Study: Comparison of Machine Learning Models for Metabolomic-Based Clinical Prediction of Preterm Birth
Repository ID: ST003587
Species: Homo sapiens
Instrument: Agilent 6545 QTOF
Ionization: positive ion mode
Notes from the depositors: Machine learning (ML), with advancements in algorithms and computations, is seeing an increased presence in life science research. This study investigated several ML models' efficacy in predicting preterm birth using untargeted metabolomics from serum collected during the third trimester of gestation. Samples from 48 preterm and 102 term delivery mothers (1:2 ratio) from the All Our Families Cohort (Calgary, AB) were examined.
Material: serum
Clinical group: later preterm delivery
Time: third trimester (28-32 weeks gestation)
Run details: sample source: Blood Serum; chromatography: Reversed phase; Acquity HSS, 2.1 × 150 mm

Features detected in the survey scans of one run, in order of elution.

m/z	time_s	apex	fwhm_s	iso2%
244.993	138	3.6e2	3	-
81.520	139	1.3e3	35	-
152.069	139	5.2e2	7	-
305.085	140	5.0e2	6	-
160.957	140	4.3e2	52	-
149.020	141	5.3e2	5	-
247.104	141	4.8e2	8	-
94.504	141	3.7e2	11	-
116.070	141	3.5e2	10	-
188.127	142	4.2e2	5	-
194.117	142	3.8e2	10	-
155.068	142	3.7e2	3	-
171.062	143	1.5e3	11	-
164.032	143	1.2e3	5	-
164.920	143	6.1e2	46	-
275.109	144	5.5e2	7	-
228.969	144	4.2e2	35	-
183.063	144	4.6e2	14	-
138.091	144	2.1e3	7	-
279.100	144	3.7e2	4	-
282.119	145	3.6e2	6	-
224.089	145	4.7e2	5	-
229.104	145	4.6e2	16	-
111.091	146	1.2e3	5	-
136.075	146	6.1e2	6	-
130.086	146	1.8e3	5	-
157.095	146	1.7e3	3	-
202.143	146	1.1e3	5	-
215.052	146	3.6e2	5	-
192.065	147	5.0e2	4	-
209.092	147	1.9e3	6	-
195.082	147	1.4e3	14	-
227.186	147	1.0e3	5	-
234.132	147	8.3e2	8	-
215.089	147	5.4e2	11	-
152.068	148	8.6e2	5	-
161.019	148	4.8e2	14	-
201.073	148	1.1e3	5	-
163.034	148	9.2e2	4	-
243.083	148	8.6e2	7	-
177.948	148	5.1e2	46	-
168.063	149	7.9e2	5	-
169.047	149	1.3e3	6	-
225.122	149	7.4e2	6	-
943.988	149	4.3e2	111	-
119.072	151	4.5e2	4	-
172.096	151	4.1e2	9	-
93.070	151	8.3e2	6	-
250.038	151	5.2e2	6	-
118.065	151	4.3e2	6	-
265.153	151	3.7e2	2	-
167.068	151	3.5e2	6	-
328.138	152	1.5e3	17	-
210.050	152	1.5e3	5	-
77.039	152	1.3e3	6	-
283.164	152	3.8e2	11	-
323.156	152	1.7e3	4	-
91.054	152	1.3e3	6	-
102.046	152	7.0e2	5	-
105.069	152	6.7e2	6	-
310.127	152	5.6e2	11	-
132.052	152	3.8e2	3	-
188.068	153	2.0e3	5	-
122.088	153	7.3e2	6	-
185.078	153	9.2e2	17	-
175.107	154	5.6e2	6	-
229.068	154	7.9e2	10	-
88.509	154	4.7e2	47	-
98.060	154	3.8e2	4	-
92.536	155	6.9e2	5	-
275.109	155	4.0e2	5	-
189.043	156	1.2e3	5	-
142.938	156	5.7e2	25	-
87.081	156	5.0e2	6	-
237.106	156	3.5e2	4	-
118.047	157	5.8e2	4	-
215.124	157	5.4e2	6	-
184.028	158	6.6e2	5	-
90.028	159	8.0e2	5	-
224.089	159	5.3e2	6	-
221.125	159	5.3e2	4	-
203.117	159	4.7e2	6	-
239.077	159	4.5e2	4	-
203.053	159	1.1e3	6	-
261.059	159	6.1e2	6	-
159.065	159	3.5e2	6	-
158.118	160	1.1e3	5	-
173.080	160	7.6e2	7	-
158.002	160	1.6e3	139	-
114.091	161	1.0e3	7	-
90.091	161	2.0e3	8	-
285.177	161	1.3e3	5	-
204.123	161	1.1e3	5	-
212.035	161	3.7e2	3	-
211.057	161	3.6e2	7	-
216.054	162	3.6e2	4	-
133.105	162	8.9e2	8	-
190.143	162	6.1e2	6	-
106.041	162	5.0e2	7	-
125.071	163	7.2e2	6	-
326.243	163	4.0e2	6	-
152.068	163	4.0e2	5	-
180.101	164	4.8e2	4	-
187.094	165	7.1e2	5	-
217.104	165	5.7e2	6	-
194.117	165	4.4e2	20	-
186.074	166	7.0e2	5	-
261.120	166	7.0e2	12	-
120.531	166	7.6e2	5	-
205.044	167	1.7e3	4	-
125.060	167	6.8e2	4	-
146.041	167	3.5e2	3	-
334.172	168	7.7e2	5	-
106.004	168	5.7e2	144	-
307.161	168	5.5e2	4	-
205.094	168	4.1e2	4	-
321.140	169	1.3e3	5	-
185.078	169	1.2e3	7	-
299.159	169	7.7e2	4	-
240.083	169	5.1e2	6	-
224.126	169	4.4e2	9	-
184.040	170	7.7e2	5	-
320.156	170	4.9e2	4	-
185.042	170	5.2e2	4	-
216.122	170	4.4e2	4	-
203.146	170	3.8e2	3	-
224.090	171	7.0e2	7	-
245.099	171	1.1e3	6	-
182.078	171	6.8e2	4	-
207.088	172	1.6e3	4	-
147.052	172	1.2e3	4	-
130.065	172	4.6e2	10	-
123.092	172	9.3e2	24	-
215.089	172	6.7e2	5	-
171.063	172	2.0e3	4	-
217.087	173	6.1e2	3	-
173.030	173	4.1e2	2	-
212.128	173	3.6e2	3	-
244.154	173	9.7e2	3	-
167.067	173	1.5e3	4	-
302.147	174	5.9e2	4	-
289.125	174	4.9e2	6	-
200.071	175	9.9e2	4	-
178.123	176	5.3e2	37	-
243.083	176	1.5e3	6	-
164.068	177	1.5e3	4	-
209.078	177	7.4e2	4	-
107.541	177	5.6e2	3	-
194.079	177	5.5e2	4	-
117.039	177	1.6e3	4	-
279.074	177	1.3e3	4	-
219.053	177	8.8e2	4	-
230.175	177	6.3e2	3	-
229.104	178	1.9e3	9	-
125.107	178	1.4e3	5	-
181.047	178	1.2e3	4	-
379.710	178	9.7e2	4	-
155.068	178	5.7e2	9	-
116.070	178	1.5e3	4	-
242.099	178	6.4e2	4	-
108.080	178	4.8e2	4	-
220.117	178	4.4e2	5	-
273.093	179	8.6e2	5	-
122.096	179	5.3e2	21	-
206.138	179	6.3e2	4	-
147.031	180	1.4e3	179	-
176.068	180	3.9e2	3	-
231.083	180	1.6e3	3	-
437.310	180	8.7e2	4	-
160.957	180	4.0e2	19	-
245.099	181	1.2e3	5	-
207.024	181	5.0e2	3	-
249.159	181	3.9e2	4	-
61.007	181	1.4e3	109	-
180.063	181	1.0e3	10	-
121.520	181	5.1e2	3	-
305.119	181	7.1e2	6	-
289.124	182	6.1e2	5	-
226.104	182	8.9e2	6	-
173.078	183	4.0e2	8	-
238.106	183	5.7e2	4	-
210.074	183	4.2e2	3	-
167.067	184	1.2e3	4	-
192.063	184	5.7e2	4	-
171.099	184	2.1e3	3	-
176.073	184	1.5e3	5	-
257.099	184	1.2e3	5	-
107.966	184	5.9e2	40	-
194.118	184	4.5e2	8	-
151.039	185	1.7e3	4	-
130.526	185	1.6e3	3	-
271.040	185	1.2e3	3	-
110.012	185	1.0e3	4	-
265.023	185	5.4e2	4	-
287.109	185	4.8e2	7	-
257.123	185	4.0e2	3	-
279.131	185	3.8e2	8	-
201.073	185	1.8e3	6	-
185.079	185	1.3e3	5	-
156.037	185	6.3e2	4	-
90.976	185	5.2e2	35	-
215.089	185	4.5e2	6	-
239.088	186	5.4e2	4	-
144.102	186	5.1e2	5	-
259.115	186	4.8e2	7	-
169.097	186	1.2e3	4	-
376.232	186	9.0e2	4	-
244.190	187	4.8e2	3	-
91.006	187	3.9e2	12	-
263.079	188	8.4e2	4	-
107.541	188	8.1e2	4	-
87.028	188	6.4e2	6	-
109.041	188	5.9e2	3	-
155.065	188	3.8e2	2	-
110.060	188	4.9e2	4	-
124.076	189	3.7e2	4	-
160.957	189	3.6e2	31	-
225.073	189	3.6e2	4	-
219.053	189	2.0e3	5	-
224.089	189	1.1e3	8	-
332.205	190	8.9e2	3	-
943.988	190	3.8e2	57	-
213.073	191	1.8e3	4	-
227.138	191	1.2e3	5	-
195.110	191	9.9e2	4	-
242.100	191	4.6e2	4	-
173.079	191	3.6e2	5	-
176.127	192	6.6e2	3	-
194.117	192	3.9e2	10	-
247.114	192	3.9e2	6	-
185.128	192	1.4e3	3	-
287.109	192	7.2e2	5	-
243.183	192	4.3e2	2	-
146.118	193	5.0e2	5	-
380.253	193	4.2e2	3	-
208.094	194	1.2e3	10	-
143.070	194	4.2e2	4	-
214.143	195	3.7e2	2	-
215.089	195	1.6e3	3	-
268.115	195	1.5e3	5	-
261.121	195	1.3e3	14	-
179.070	196	7.4e2	4	-
283.164	196	6.8e2	9	-
237.084	196	6.6e2	3	-
183.099	196	4.7e2	2	-
137.059	196	4.7e2	3	-
257.098	196	1.9e3	4	-
140.107	196	1.3e3	4	-
404.214	196	1.0e3	3	-
323.156	196	7.5e2	11	-
276.142	196	5.5e2	3	-
150.091	196	4.4e2	4	-
220.146	196	9.0e2	4	-
491.655	196	7.1e2	3	-
165.111	196	5.2e2	3	-
222.143	196	4.3e2	3	-
303.140	197	1.2e3	7	-
164.068	197	5.0e2	7	-
185.114	197	1.2e3	3	-
244.128	197	8.4e2	3	-
221.090	197	3.9e2	6	-
472.681	197	3.8e2	2	-
222.112	198	4.8e2	8	-
194.079	198	4.4e2	5	-
243.119	198	4.0e2	7	-
209.078	199	1.3e3	6	-
250.105	199	7.6e2	4	-
173.080	199	3.7e2	5	-
181.083	199	2.2e3	5	-
191.092	199	5.6e2	3	-
187.076	199	4.6e2	2	-
582.297	199	4.3e2	4	-
199.058	200	1.5e3	6	-
225.073	200	1.3e3	5	-
118.122	200	6.9e2	36	-
171.062	200	4.8e2	4	-
197.128	200	4.8e2	3	-
195.113	200	3.8e2	3	-
195.074	201	2.0e3	3	-
180.101	201	3.9e2	2	-
91.006	201	3.7e2	14	-
173.019	201	4.8e2	2	-
247.048	201	1.3e3	3	-
167.997	201	6.8e2	3	-
542.293	201	5.5e2	2	-
139.072	201	5.2e2	2	-
145.086	201	5.2e2	4	-
89.531	201	4.2e2	3	-
231.120	201	3.5e2	3	-
207.060	202	2.3e3	4	-
267.130	202	7.4e2	4	-
277.116	202	5.2e2	6	-
109.064	202	3.9e2	2	-
349.138	202	3.8e2	5	-
171.099	202	1.1e3	3	-
275.085	202	9.6e2	3	-
351.151	202	5.7e2	6	-
163.034	203	1.4e3	3	-
170.082	203	4.0e2	2	-
215.089	203	8.7e2	4	-
184.096	203	7.9e2	3	-
202.107	203	5.0e2	5	-
260.149	203	4.9e2	5	-
521.332	203	4.5e2	3	-
228.132	203	3.9e2	2	-
203.023	203	3.7e2	2	-
425.187	203	3.6e2	1	-
175.096	203	3.6e2	2	-
299.159	204	5.6e2	4	-
437.310	204	4.3e2	2	-
328.138	204	4.3e2	4	-
178.083	204	1.8e3	6	-
223.107	204	1.7e3	3	-
249.156	204	8.6e2	4	-
267.169	204	4.5e2	2	-
321.141	204	8.5e2	4	-
225.122	204	5.4e2	3	-
202.086	204	3.5e2	1	-
293.146	205	2.1e3	6	-
139.051	205	1.5e3	3	-
102.091	205	3.7e2	2	-
239.148	205	2.1e3	3	-
323.100	205	1.0e3	3	-
256.175	205	4.8e2	3	-
107.541	205	5.9e2	3	-
219.053	206	1.5e3	3	-
223.144	206	5.3e2	5	-
73.065	206	5.0e2	3	-
145.017	206	3.5e2	2	-
190.084	206	3.5e2	1	-
151.039	206	4.4e2	4	-
133.051	206	4.4e2	2	-
166.084	206	2.1e3	4	-
87.028	206	8.0e2	3	-
167.002	206	7.7e2	3	-
111.044	206	6.9e2	3	-
89.060	206	4.1e2	3	-
144.102	207	5.9e2	5	-
277.115	207	4.0e2	2	-
241.154	207	3.9e2	3	-
200.128	207	8.2e2	3	-
173.019	207	6.7e2	4	-
346.172	207	4.4e2	4	-
548.378	207	3.8e2	3	-
117.102	207	8.2e2	3	-
180.063	207	6.5e2	6	-
203.054	208	1.5e3	4	-
478.250	208	1.4e3	3	-
542.293	208	1.4e3	2	-
390.199	208	2.2e3	3	-
275.109	208	1.7e3	3	-
249.061	208	1.7e3	4	-
379.182	208	1.6e3	3	-
367.182	208	8.5e2	3	-
289.048	208	7.3e2	4	-
693.365	208	6.6e2	2	-
299.109	208	4.3e2	3	-
122.025	208	4.2e2	3	-
394.232	208	1.4e3	9	-
506.246	208	1.4e3	3	-
445.240	208	1.3e3	2	-
409.186	208	1.2e3	2	-
143.072	208	1.2e3	4	-
270.094	208	1.1e3	3	-
302.146	208	8.7e2	2	-
142.064	208	8.5e2	4	-
160.076	208	8.1e2	3	-
117.057	208	7.1e2	4	-
142.539	208	5.7e2	4	-
617.314	208	5.7e2	2	-
91.054	208	5.4e2	4	-
335.090	208	5.0e2	4	-
323.156	208	4.1e2	2	-
130.065	209	1.5e3	5	-
228.084	209	5.5e2	3	-
243.044	209	4.5e2	2	-
431.225	209	7.4e2	2	-
256.115	209	6.8e2	5	-
515.282	209	6.2e2	2	-
306.038	209	6.2e2	5	-
115.054	209	5.4e2	3	-
301.125	209	1.9e3	4	-
238.107	209	6.4e2	4	-
373.191	209	6.0e2	10	-
464.234	210	4.7e2	7	-
114.091	210	1.0e3	4	-
200.090	210	9.0e2	5	-
269.098	211	8.3e2	7	-
172.052	211	8.7e2	3	-
299.112	211	4.1e2	5	-
185.114	211	1.6e3	3	-
193.083	211	1.4e3	5	-
240.121	211	6.3e2	5	-
236.127	212	2.0e3	3	-
255.133	212	4.4e2	4	-
321.149	212	4.3e2	9	-
259.114	212	4.2e2	13	-
233.063	212	8.7e2	3	-
189.123	212	4.6e2	2	-
258.187	212	3.9e2	3	-
